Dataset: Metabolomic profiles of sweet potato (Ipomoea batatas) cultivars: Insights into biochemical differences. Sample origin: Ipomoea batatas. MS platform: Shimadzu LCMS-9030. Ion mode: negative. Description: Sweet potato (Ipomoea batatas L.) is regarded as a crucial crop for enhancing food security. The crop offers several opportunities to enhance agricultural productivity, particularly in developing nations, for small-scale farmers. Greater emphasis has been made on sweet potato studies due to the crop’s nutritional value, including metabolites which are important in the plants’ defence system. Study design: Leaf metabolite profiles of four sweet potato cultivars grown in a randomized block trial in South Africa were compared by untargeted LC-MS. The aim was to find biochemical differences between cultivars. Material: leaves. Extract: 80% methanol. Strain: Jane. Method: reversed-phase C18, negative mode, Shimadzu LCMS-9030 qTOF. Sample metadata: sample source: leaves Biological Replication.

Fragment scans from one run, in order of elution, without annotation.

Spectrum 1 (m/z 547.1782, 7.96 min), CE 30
|m/e|rel. int.|
|-----|-----|
|379.286|9999|
|164.904|1322|
|178.885|1128|
|167.012|1060|
|193.908|963|
|194.916|892|
|347.258|884|
|547.178|679|
|250.941|563|
|266.934|492|
|267.944|402|
|210.911|396|
|178.921|376|
|529.166|366|
|279.235|336|
|511.160|326|
|236.926|319|

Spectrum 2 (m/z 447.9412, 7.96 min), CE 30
|m/e|rel. int.|
|-----|-----|
|280.236|9999|
|279.233|2329|

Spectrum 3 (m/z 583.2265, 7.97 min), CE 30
|m/e|rel. int.|
|-----|-----|
|279.234|9999|
|447.253|2340|

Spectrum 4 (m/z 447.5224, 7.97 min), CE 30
|m/e|rel. int.|
|-----|-----|
|279.233|9999|

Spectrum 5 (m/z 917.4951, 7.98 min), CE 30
|m/e|rel. int.|
|-----|-----|
|447.252|9999|
|917.495|6083|
|279.233|5102|

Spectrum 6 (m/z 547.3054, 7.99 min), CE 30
|m/e|rel. int.|
|-----|-----|
|379.286|9999|
|193.908|1804|
|194.917|1355|
|164.905|1337|
|167.011|1150|
|178.884|998|
|250.942|622|
|347.260|613|
|266.936|589|
|249.935|449|
|529.166|427|
|178.921|425|
|511.157|399|
|267.947|394|
|499.161|336|
|196.894|315|
|379.409|310|

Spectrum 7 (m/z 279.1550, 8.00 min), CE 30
|m/e|rel. int.|
|-----|-----|
|252.739|9999|

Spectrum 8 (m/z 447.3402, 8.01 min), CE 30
|m/e|rel. int.|
|-----|-----|
|279.233|9999|
|167.011|427|

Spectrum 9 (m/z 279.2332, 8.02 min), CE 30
|m/e|rel. int.|
|-----|-----|
|140.551|9999|

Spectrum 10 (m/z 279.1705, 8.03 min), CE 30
|m/e|rel. int.|
|-----|-----|
|161.157|9999|

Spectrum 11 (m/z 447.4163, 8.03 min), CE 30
|m/e|rel. int.|
|-----|-----|
|279.233|9999|
|167.011|501|

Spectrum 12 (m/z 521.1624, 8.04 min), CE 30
|m/e|rel. int.|
|-----|-----|
|164.905|9999|
|193.908|7387|
|250.942|5497|
|194.915|5463|
|178.883|2457|
|521.163|1979|
|266.937|1864|
|210.909|1804|
|249.935|1482|
|236.927|1316|
|178.921|1289|
|116.929|1219|
|248.928|1160|
|100.933|1109|
|110.985|1054|
|267.946|1040|
|347.970|893|
|353.143|750|

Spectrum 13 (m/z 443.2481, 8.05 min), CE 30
|m/e|rel. int.|
|-----|-----|
|359.155|9999|
|427.217|5849|

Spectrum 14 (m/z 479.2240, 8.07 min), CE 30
|m/e|rel. int.|
|-----|-----|
|185.023|9999|
|253.218|6800|
|167.010|4609|

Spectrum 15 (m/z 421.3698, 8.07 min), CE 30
|m/e|rel. int.|
|-----|-----|
|185.022|9999|
|110.985|4404|
|167.011|1243|
|152.996|863|
|253.218|808|

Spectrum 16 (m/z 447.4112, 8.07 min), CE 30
|m/e|rel. int.|
|-----|-----|
|279.233|9999|
|167.011|533|

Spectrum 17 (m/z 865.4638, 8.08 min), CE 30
|m/e|rel. int.|
|-----|-----|
|421.238|9999|
|185.022|3574|
|865.464|3152|
|253.217|2095|
|421.651|568|

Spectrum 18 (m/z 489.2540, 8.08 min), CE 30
|m/e|rel. int.|
|-----|-----|
|359.154|9999|
|427.217|6025|
|185.022|4406|
|253.217|1084|
|110.984|659|
|167.010|442|
|443.245|304|

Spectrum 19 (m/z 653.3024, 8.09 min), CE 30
|m/e|rel. int.|
|-----|-----|
|653.303|9999|
|285.126|976|
|235.631|208|

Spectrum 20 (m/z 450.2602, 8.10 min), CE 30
|m/e|rel. int.|
|-----|-----|
|280.237|9999|
|282.243|4614|
|281.238|1996|

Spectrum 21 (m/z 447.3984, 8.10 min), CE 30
|m/e|rel. int.|
|-----|-----|
|279.233|9999|
|167.011|666|

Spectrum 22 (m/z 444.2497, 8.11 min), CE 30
|m/e|rel. int.|
|-----|-----|
|360.156|9999|
|428.220|6908|
|359.153|2012|
|360.257|360|

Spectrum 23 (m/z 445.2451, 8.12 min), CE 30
|m/e|rel. int.|
|-----|-----|
|361.153|9999|
|429.217|5790|
|277.217|2859|
|360.156|2003|
|359.149|699|
|429.858|371|

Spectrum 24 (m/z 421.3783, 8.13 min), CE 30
|m/e|rel. int.|
|-----|-----|
|185.022|9999|
|110.985|4377|
|167.011|1466|
|152.995|986|
|253.217|904|

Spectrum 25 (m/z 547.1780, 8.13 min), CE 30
|m/e|rel. int.|
|-----|-----|
|379.285|9999|
|164.905|5991|
|193.907|5346|
|194.915|4726|
|547.180|2512|
|250.942|1488|
|167.010|1341|
|249.933|1254|
|511.153|1242|
|151.016|1101|
|178.885|1101|
|178.922|1072|
|529.167|984|
|110.984|920|
|177.912|914|
|266.939|873|
|281.241|791|
|436.269|638|

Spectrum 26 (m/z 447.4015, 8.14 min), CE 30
|m/e|rel. int.|
|-----|-----|
|279.233|9999|
|167.011|754|
|110.985|338|

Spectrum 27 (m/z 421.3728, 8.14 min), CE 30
|m/e|rel. int.|
|-----|-----|
|185.022|9999|
|110.985|4228|
|167.011|1402|
|152.996|927|
|253.218|781|

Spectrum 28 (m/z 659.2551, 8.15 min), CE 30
|m/e|rel. int.|
|-----|-----|
|537.227|9999|
|581.216|3720|
|152.995|1678|
|171.005|1629|
|613.245|1620|
|515.243|485|
|281.026|413|

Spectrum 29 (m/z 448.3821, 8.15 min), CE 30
|m/e|rel. int.|
|-----|-----|
|280.236|9999|
|279.233|2346|
|167.011|773|

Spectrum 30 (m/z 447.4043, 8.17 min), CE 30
|m/e|rel. int.|
|-----|-----|
|279.233|9999|
|167.011|701|

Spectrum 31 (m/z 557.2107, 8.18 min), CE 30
|m/e|rel. int.|
|-----|-----|
|253.218|9999|
|185.022|8105|
|421.238|6152|
|167.010|3274|

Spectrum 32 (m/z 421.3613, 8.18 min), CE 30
|m/e|rel. int.|
|-----|-----|
|185.022|9999|
|110.985|3894|
|167.011|1595|
|253.217|876|
|152.996|713|

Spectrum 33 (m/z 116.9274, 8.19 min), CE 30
|m/e|rel. int.|
|-----|-----|
|100.925|9999|

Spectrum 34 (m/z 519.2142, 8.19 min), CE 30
|m/e|rel. int.|
|-----|-----|
|185.022|9999|
|253.217|2612|
|167.010|1908|

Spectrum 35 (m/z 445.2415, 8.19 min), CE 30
|m/e|rel. int.|
|-----|-----|
|361.152|9999|
|277.219|6093|
|429.218|3742|

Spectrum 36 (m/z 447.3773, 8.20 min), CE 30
|m/e|rel. int.|
|-----|-----|
|279.233|9999|
|167.011|701|
|279.341|402|

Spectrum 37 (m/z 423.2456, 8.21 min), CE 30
|m/e|rel. int.|
|-----|-----|
|255.234|9999|
|187.025|1636|
|110.986|1109|
|185.023|964|
|186.025|724|

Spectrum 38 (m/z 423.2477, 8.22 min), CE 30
|m/e|rel. int.|
|-----|-----|
|255.234|9999|
|185.022|937|
|187.027|690|
|186.027|470|

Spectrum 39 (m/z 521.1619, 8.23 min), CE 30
|m/e|rel. int.|
|-----|-----|
|193.907|9999|
|164.905|7714|
|250.942|7572|
|194.914|5058|
|178.922|3999|

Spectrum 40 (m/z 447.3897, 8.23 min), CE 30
|m/e|rel. int.|
|-----|-----|
|279.233|9999|
|167.011|685|

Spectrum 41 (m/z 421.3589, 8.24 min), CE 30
|m/e|rel. int.|
|-----|-----|
|185.022|9999|
|110.985|4038|
|167.011|1553|
|152.996|924|
|253.218|820|

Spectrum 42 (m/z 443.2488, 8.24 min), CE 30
|m/e|rel. int.|
|-----|-----|
|359.154|9999|
|427.216|5410|

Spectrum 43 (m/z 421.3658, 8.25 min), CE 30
|m/e|rel. int.|
|-----|-----|
|185.022|9999|
|110.985|3979|
|167.012|1422|
|253.217|829|
|152.996|810|

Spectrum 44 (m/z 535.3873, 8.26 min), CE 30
|m/e|rel. int.|
|-----|-----|
|463.511|9999|

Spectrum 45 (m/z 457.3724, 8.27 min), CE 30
|m/e|rel. int.|
|-----|-----|
|385.314|9999|
|457.371|4653|
|313.259|1420|
|385.047|900|

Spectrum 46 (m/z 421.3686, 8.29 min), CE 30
|m/e|rel. int.|
|-----|-----|
|185.022|9999|
|110.985|4128|
|167.012|1385|
|253.218|1100|
|152.995|623|

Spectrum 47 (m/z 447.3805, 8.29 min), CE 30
|m/e|rel. int.|
|-----|-----|
|279.233|9999|
|167.011|726|

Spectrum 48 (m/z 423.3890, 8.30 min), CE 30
|m/e|rel. int.|
|-----|-----|
|255.233|9999|

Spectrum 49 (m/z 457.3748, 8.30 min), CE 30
|m/e|rel. int.|
|-----|-----|
|385.315|9999|
|457.374|4226|
|367.302|1092|
|313.257|934|

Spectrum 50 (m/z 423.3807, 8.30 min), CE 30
|m/e|rel. int.|
|-----|-----|
|255.233|9999|

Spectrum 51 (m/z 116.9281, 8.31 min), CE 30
|m/e|rel. int.|
|-----|-----|
|100.927|9999|

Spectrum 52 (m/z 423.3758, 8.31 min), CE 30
|m/e|rel. int.|
|-----|-----|
|255.233|9999|

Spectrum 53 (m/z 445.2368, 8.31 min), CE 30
|m/e|rel. int.|
|-----|-----|
|277.218|9999|

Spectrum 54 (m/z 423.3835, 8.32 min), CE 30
|m/e|rel. int.|
|-----|-----|
|255.233|9999|

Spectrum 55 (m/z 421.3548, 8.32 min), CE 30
|m/e|rel. int.|
|-----|-----|
|185.022|9999|
|110.985|3881|
|167.012|1598|
|253.219|1357|
|152.996|836|

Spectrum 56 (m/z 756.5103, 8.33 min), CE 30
|m/e|rel. int.|
|-----|-----|
|130.944|9999|
|100.933|2250|

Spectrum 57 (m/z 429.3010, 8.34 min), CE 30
|m/e|rel. int.|
|-----|-----|
|117.034|9999|
|429.301|9833|
|110.006|1369|

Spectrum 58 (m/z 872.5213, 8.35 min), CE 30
|m/e|rel. int.|
|-----|-----|
|130.944|9999|
|100.933|2473|

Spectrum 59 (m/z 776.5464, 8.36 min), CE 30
|m/e|rel. int.|
|-----|-----|
|740.571|9999|
|776.548|4023|

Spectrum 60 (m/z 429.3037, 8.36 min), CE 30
|m/e|rel. int.|
|-----|-----|
|117.034|9999|
|429.299|5458|
|117.010|1244|
|135.043|1210|
